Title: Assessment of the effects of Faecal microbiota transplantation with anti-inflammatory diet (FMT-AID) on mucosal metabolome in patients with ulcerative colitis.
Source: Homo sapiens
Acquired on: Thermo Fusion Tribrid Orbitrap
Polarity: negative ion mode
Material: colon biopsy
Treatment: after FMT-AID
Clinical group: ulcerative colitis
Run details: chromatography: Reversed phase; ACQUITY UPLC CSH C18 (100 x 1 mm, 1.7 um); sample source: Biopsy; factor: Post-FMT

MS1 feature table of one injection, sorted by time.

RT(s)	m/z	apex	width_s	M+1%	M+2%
55	245.007	9.1e4	16	-	-
55	330.880	8.3e4	16	-	-
55	334.063	6.1e4	25	-	-
55	266.989	5.6e4	14	-	-
55	314.994	5.5e4	16	-	-
55	225.846	5.0e4	7	-	-
55	296.983	4.9e4	9	-	-
55	259.030	4.6e4	27	-	-
55	255.823	4.1e4	18	-	-
55	300.910	4.0e4	7	-	-
55	239.035	3.9e4	12	-	-
55	569.134	3.6e4	18	-	-
57	500.127	2.4e5	18	17	-
57	383.048	2.2e5	12	-	-
57	195.805	1.8e5	12	-	-
57	187.109	1.2e5	9	-	-
57	197.801	1.1e5	34	-	-
57	252.906	1.1e5	35	-	-
57	336.888	9.4e4	34	-	-
57	195.803	8.8e4	51	-	-
57	366.058	7.1e4	16	-	-
57	304.116	5.6e4	12	-	-
57	428.857	5.0e4	18	-	-
57	333.896	4.8e4	32	-	-
57	421.040	3.8e4	20	-	-
57	254.903	3.7e4	32	-	-
57	440.049	3.7e4	11	-	-
57	230.968	3.4e4	11	-	-
57	462.963	3.1e4	12	-	-
57	391.029	2.6e4	7	-	-
59	451.051	1.9e5	18	13	-
59	419.069	1.9e5	14	-	-
59	116.072	1.7e5	11	-	-
59	476.959	1.7e5	32	-	-
59	428.058	1.5e5	16	-	-
59	385.063	1.2e5	9	-	-
59	96.971	1.2e5	28	-	-
59	208.986	1.1e5	11	-	-
59	163.025	8.4e4	21	-	-
59	194.952	7.6e4	23	-	-
59	248.979	7.3e4	32	-	-
59	310.979	7.3e4	28	-	-
59	617.206	7.1e4	16	-	-
59	379.029	6.7e4	28	-	-
59	434.865	6.2e4	30	-	-
59	624.013	6.1e4	14	-	-
59	390.082	5.9e4	21	-	-
59	315.885	5.5e4	20	-	-
59	532.842	5.2e4	18	-	-
59	431.037	4.9e4	23	-	-
59	538.119	4.0e4	14	-	-
59	414.063	3.9e4	14	-	-
59	254.992	3.8e4	7	-	-
59	382.820	3.6e4	14	-	-
59	210.983	3.6e4	7	-	-
59	317.882	3.4e4	16	-	-
59	417.021	3.3e4	21	-	-
59	439.050	3.3e4	25	-	-
59	152.002	2.9e4	23	-	-
59	286.840	2.3e4	7	-	-
60	568.130	2.4e5	20	-	-
60	290.089	2.1e5	23	-	-
60	273.002	1.8e5	11	-	-
60	326.066	1.8e5	20	-	-
60	469.061	1.7e5	25	-	-
60	518.138	1.5e5	14	-	-
60	387.011	1.4e5	28	-	-
60	386.974	1.2e5	18	-	-
60	526.036	1.0e5	18	-	-
60	173.843	9.5e4	21	-	-
60	367.053	9.4e4	9	-	-
60	158.925	8.7e4	27	-	-
60	478.098	8.0e4	20	-	-
60	222.842	7.3e4	37	-	-
60	408.956	7.1e4	27	-	-
60	370.980	6.8e4	9	-	-
60	361.019	6.7e4	30	-	-
60	170.848	5.0e4	20	-	-
60	408.025	4.9e4	20	-	-
60	317.716	4.9e4	7	-	-
60	435.056	4.5e4	7	-	-
60	296.896	4.1e4	27	-	-
60	308.956	4.0e4	32	-	-
60	268.984	3.8e4	27	-	-
60	262.765	3.7e4	14	-	-
60	351.028	3.7e4	16	-	-
60	177.837	3.7e4	18	-	-
60	330.871	3.6e4	30	-	-
60	281.055	3.5e4	7	-	-
60	484.905	3.2e4	27	-	-
60	426.036	3.0e4	7	-	-
60	206.870	2.9e4	7	-	-
60	335.893	2.8e4	18	-	-
62	325.042	1.7e5	9	-	-
62	602.031	1.4e5	14	-	-
62	356.991	1.3e5	37	-	-
62	284.843	1.1e5	32	-	-
62	309.047	1.1e5	7	-	-
62	574.937	1.1e5	27	-	-
62	175.840	1.0e5	20	-	-
62	177.040	8.9e4	14	-	-
62	314.897	7.2e4	23	-	-
62	318.705	6.8e4	19	-	-
62	396.888	6.6e4	32	-	-
62	133.010	6.5e4	11	-	-
62	486.043	6.3e4	18	-	-
62	332.111	6.2e4	9	-	-
62	444.821	5.7e4	18	-	-
62	321.023	5.6e4	23	-	-
62	446.821	4.6e4	25	-	-
62	236.024	3.7e4	12	-	-
62	158.014	3.6e4	9	-	-
62	609.156	3.5e4	7	-	-
62	178.834	3.4e4	12	-	-
62	308.088	3.2e4	14	-	-
62	666.107	3.2e4	11	-	-
62	508.109	3.1e4	7	-	-
62	404.985	3.0e4	12	-	-
62	439.017	2.8e4	9	-	-
64	388.066	2.2e5	20	13	-
64	442.121	1.6e5	12	-	-
64	238.977	1.4e5	12	-	-
64	510.860	1.3e5	16	-	-
64	159.011	1.2e5	14	-	-
64	293.856	8.7e4	14	-	-
64	341.040	8.1e4	11	-	-
64	369.000	7.6e4	198	-	-
64	343.052	7.1e4	14	-	-
64	409.045	6.3e4	16	-	-
64	328.062	6.1e4	27	-	-
64	443.813	6.0e4	27	-	-
64	496.864	5.9e4	20	-	-
64	96.972	5.7e4	30	-	-
64	386.927	4.7e4	30	-	-
64	535.119	4.5e4	7	-	-
64	506.934	4.4e4	18	-	-
64	399.030	4.0e4	28	-	-
64	424.111	3.8e4	12	-	-
64	639.767	3.6e4	23	-	-
64	176.931	3.2e4	23	-	-
64	163.847	3.1e4	12	-	-
64	292.914	2.7e4	16	-	-
66	381.812	1.9e5	30	-	-
66	350.951	1.9e5	14	-	-
66	259.877	1.7e5	12	-	-
66	243.814	1.5e5	44	-	-
66	196.951	1.3e5	27	-	-
66	221.903	1.3e5	14	-	-
66	98.974	9.9e4	34	-	-
66	289.018	8.1e4	12	-	-
66	295.853	7.9e4	12	-	-
66	363.034	5.9e4	16	-	-
66	350.042	5.2e4	11	-	-
66	194.942	4.7e4	14	-	-
66	332.032	3.8e4	11	-	-
66	488.878	3.8e4	11	-	-
66	608.838	3.3e4	12	-	-
66	381.880	3.3e4	14	-	-
66	124.991	3.2e4	47	-	-
68	156.866	1.8e5	30	-	-
68	133.017	1.8e5	16	-	-
68	333.028	1.7e5	14	-	-
68	364.945	1.7e5	25	-	-
68	241.817	1.5e5	42	-	-
68	276.026	1.4e5	11	-	-
68	151.874	1.3e5	28	-	-
68	303.013	1.3e5	16	-	-
68	321.809	1.2e5	34	-	-
68	197.894	9.6e4	18	-	-
68	424.967	7.5e4	27	-	-
68	552.955	7.4e4	18	-	-
68	496.004	7.1e4	25	-	-
68	167.837	7.1e4	56	-	-
68	389.954	7.0e4	12	-	-
68	383.810	6.5e4	30	-	-
68	294.928	6.5e4	20	-	-
68	116.007	6.1e4	14	-	-
68	290.946	5.6e4	35	-	-
68	169.834	5.5e4	60	-	-
68	146.997	5.5e4	7	-	-
68	541.790	5.1e4	25	-	-
68	245.811	5.0e4	42	-	-
68	713.955	4.9e4	7	-	-
68	223.900	4.5e4	12	-	-
68	560.080	4.5e4	28	-	-
68	133.019	4.3e4	12	-	-
68	436.967	4.2e4	27	-	-
68	260.768	3.9e4	14	-	-
68	158.863	3.7e4	14	-	-
68	337.079	3.6e4	16	-	-
68	428.848	3.6e4	14	-	-
68	434.071	3.6e4	12	-	-
68	231.864	3.5e4	20	-	-
68	506.002	3.5e4	12	-	-
68	414.832	3.2e4	18	-	-
68	459.069	2.9e4	30	-	-
68	294.872	2.9e4	14	-	-
68	126.980	2.9e4	42	-	-
68	347.024	2.8e4	9	-	-
69	319.812	2.0e5	34	-	-
69	297.015	2.0e5	32	-	-
69	456.067	1.5e5	12	-	-
69	232.940	1.2e5	18	-	-
69	316.708	1.2e5	18	-	-
69	429.021	1.1e5	30	-	-
69	154.975	9.4e4	51	-	-
69	319.044	8.3e4	39	-	-
69	207.015	8.0e4	27	-	-
69	407.965	7.6e4	12	-	-
69	439.097	7.4e4	9	-	-
69	314.711	7.2e4	18	-	-
69	394.956	6.9e4	30	-	-
69	178.940	6.7e4	28	-	-
69	343.021	6.6e4	27	-	-
69	532.084	5.5e4	11	-	-
69	514.073	4.9e4	11	-	-
69	637.959	4.5e4	11	-	-
69	159.965	4.5e4	25	-	-
69	631.152	4.3e4	7	-	-
69	178.884	4.2e4	30	-	-
69	384.821	4.0e4	23	-	-
69	203.068	3.6e4	7	-	-
69	284.979	3.6e4	18	-	-
69	326.980	3.2e4	32	-	-
69	329.005	3.1e4	11	-	-
69	279.909	2.7e4	18	-	-
71	519.053	1.8e5	30	17	-
71	259.015	1.7e5	41	-	-
71	615.977	1.4e5	9	-	-
71	276.929	1.2e5	28	-	-
71	582.076	1.2e5	12	-	-
71	190.973	1.0e5	16	-	-
71	211.001	9.0e4	18	-	-
71	539.982	8.9e4	12	-	-
71	194.951	5.6e4	27	-	-
71	680.053	4.8e4	9	-	-
71	492.044	4.8e4	7	-	-
71	266.959	4.8e4	28	-	-
71	96.972	4.5e4	18	-	-
71	273.039	3.9e4	44	-	-
71	192.970	3.6e4	12	-	-
71	546.065	3.2e4	16	-	-
71	371.016	2.6e4	23	-	-
73	261.027	1.0e5	41	-	-
73	442.004	8.7e4	14	-	-
73	404.028	6.5e4	12	-	-
73	380.004	6.2e4	11	-	-
73	489.043	6.0e4	30	-	-
73	421.971	5.4e4	11	-	-
73	333.023	3.6e4	7	-	-
73	118.948	3.5e4	40	-	-
73	399.011	3.4e4	33	-	-
73	456.926	3.0e4	18	-	-
73	327.993	2.4e4	11	-	-
75	378.982	2.0e5	39	-	-
75	171.006	1.9e5	19	-	-
75	341.005	1.0e5	39	-	-
75	307.048	7.8e4	7	-	-
75	208.962	7.5e4	35	-	-
75	459.032	5.3e4	30	-	-
75	224.840	4.0e4	41	-	-
75	392.007	2.6e4	12	-	-
76	161.026	2.0e5	11	-	-
76	243.968	1.9e5	7	-	-
76	448.087	1.9e5	23	18	-
76	208.983	1.7e5	9	-	-
76	126.998	1.4e5	11	-	-
76	114.024	1.2e5	11	-	-
76	160.941	1.1e5	37	-	-
76	180.900	1.0e5	32	-	-
76	275.890	8.4e4	9	-	-
76	194.987	7.9e4	9	-	-
76	363.975	7.5e4	7	-	-
76	96.967	6.5e4	14	-	-
76	305.033	6.0e4	9	-	-
76	148.980	5.9e4	11	-	-
76	171.947	5.6e4	9	-	-
76	345.964	5.5e4	7	-	-
76	288.839	5.0e4	27	-	-
76	292.965	4.8e4	7	-	-
76	137.874	4.7e4	9	-	-
76	160.030	4.5e4	9	-	-
76	228.945	3.8e4	19	-	-
76	211.894	3.7e4	12	-	-
76	283.835	3.5e4	25	-	-
76	608.152	3.5e4	39	-	-
76	445.889	3.1e4	21	-	-
76	318.961	3.0e4	19	-	-
76	113.926	2.9e4	12	-	-
76	250.973	2.5e4	23	-	-
76	171.897	2.2e4	9	-	-
78	110.985	2.3e5	49	-	-
78	223.832	1.9e5	37	-	-
78	146.983	1.7e5	11	-	-
78	358.949	1.3e5	32	-	-
78	298.911	9.0e4	34	-	-
78	164.839	8.4e4	16	-	-
78	217.883	6.7e4	12	-	-
78	150.890	5.9e4	25	-	-
78	444.034	5.4e4	19	-	-
78	288.950	5.1e4	39	-	-
78	502.031	4.1e4	7	-	-
78	208.953	4.0e4	7	-	-
78	426.036	3.4e4	12	-	-
78	341.794	3.4e4	11	-	-
78	821.764	2.7e4	9	-	-
78	171.832	2.6e4	37	-	-
78	403.794	2.5e4	12	-	-
80	194.901	7.5e4	30	-	-
80	138.890	6.9e4	23	-	-
80	268.917	6.1e4	30	-	-
80	134.898	4.7e4	14	-	-
80	268.871	4.0e4	32	-	-
80	365.817	3.6e4	14	-	-
80	195.801	3.5e4	58	-	-
80	169.899	3.0e4	12	-	-
82	199.799	1.3e5	14	-	-
82	295.000	9.9e4	35	-	-
82	200.933	8.4e4	26	-	-
82	286.844	8.2e4	30	-	-
82	274.888	7.9e4	23	-	-
82	362.976	7.4e4	7	-	-
82	136.918	6.1e4	46	-	-
82	234.820	4.6e4	11	-	-
82	316.854	4.5e4	28	-	-
82	197.820	4.0e4	35	-	-
82	225.829	3.4e4	40	-	-
82	255.816	3.1e4	32	-	-
82	238.049	2.9e4	9	-	-
82	254.854	2.7e4	11	-	-
82	138.915	2.4e4	10	-	-
82	385.885	1.9e4	12	-	-
83	209.809	2.1e5	12	-	-
83	207.811	1.8e5	14	-	-
83	261.806	1.3e5	39	-	-
83	188.866	1.2e5	26	-	-
83	116.951	1.1e5	46	-	-
83	211.806	1.1e5	10	-	-
83	264.989	8.9e4	12	-	-
83	286.981	8.8e4	10	-	-
83	377.060	8.6e4	9	-	-
83	427.052	8.1e4	16	-	-
83	216.919	7.6e4	55	-	-
83	224.843	7.2e4	23	-	-
83	359.049	6.7e4	10	-	-
83	199.797	5.6e4	35	-	-
83	337.020	5.1e4	12	-	-
83	231.028	4.7e4	12	-	-
83	226.840	4.0e4	37	-	-
83	384.958	3.6e4	7	-	-
83	421.862	3.2e4	12	-	-
83	201.807	3.1e4	42	-	-
83	208.867	3.0e4	17	-	-
85	197.799	7.3e4	33	-	-
85	212.887	5.9e4	19	-	-
85	206.870	5.0e4	19	-	-
85	168.018	5.0e4	10	-	-
85	214.884	5.0e4	35	-	-
85	202.998	4.3e4	12	-	-
85	190.862	3.9e4	25	-	-
85	303.817	3.5e4	25	-	-
85	419.865	3.1e4	14	-	-
85	178.834	2.7e4	32	-	-
85	177.837	2.7e4	23	-	-
85	328.938	2.7e4	28	-	-
85	240.975	2.5e4	10	-	-
85	139.026	2.1e4	9	-	-
87	195.816	2.4e5	25	-	-
87	195.806	2.1e5	42	-	-
87	335.050	1.1e5	9	-	-
87	152.996	1.0e5	40	-	-
87	197.032	6.2e4	16	-	-
87	293.857	3.3e4	12	-	-
87	216.899	2.9e4	24	-	-
87	135.902	2.3e4	12	-	-
87	249.056	2.1e4	10	-	-
89	316.982	2.2e5	23	-	-
89	131.035	1.6e5	14	-	-
89	386.087	1.5e5	33	-	-
89	266.947	1.4e5	14	-	-
89	224.980	1.2e5	12	-	-
89	318.979	7.0e4	17	-	-
89	226.950	6.0e4	16	-	-
89	286.971	5.4e4	14	-	-
89	388.084	5.2e4	32	-	-
89	367.067	4.4e4	9	-	-
89	226.977	4.2e4	9	-	-
89	272.001	3.8e4	56	-	-
89	236.888	3.6e4	14	-	-
89	211.874	3.6e4	28	-	-
89	348.926	3.2e4	10	-	-
89	383.889	3.2e4	17	-	-
89	361.878	2.5e4	31	-	-
89	280.984	2.3e4	16	-	-
89	360.882	2.3e4	9	-	-
89	218.036	2.3e4	26	-	-
90	135.034	1.6e5	10	-	-
90	233.009	9.5e4	7	-	-
90	243.028	7.7e4	49	-	-
90	358.009	4.9e4	16	-	-
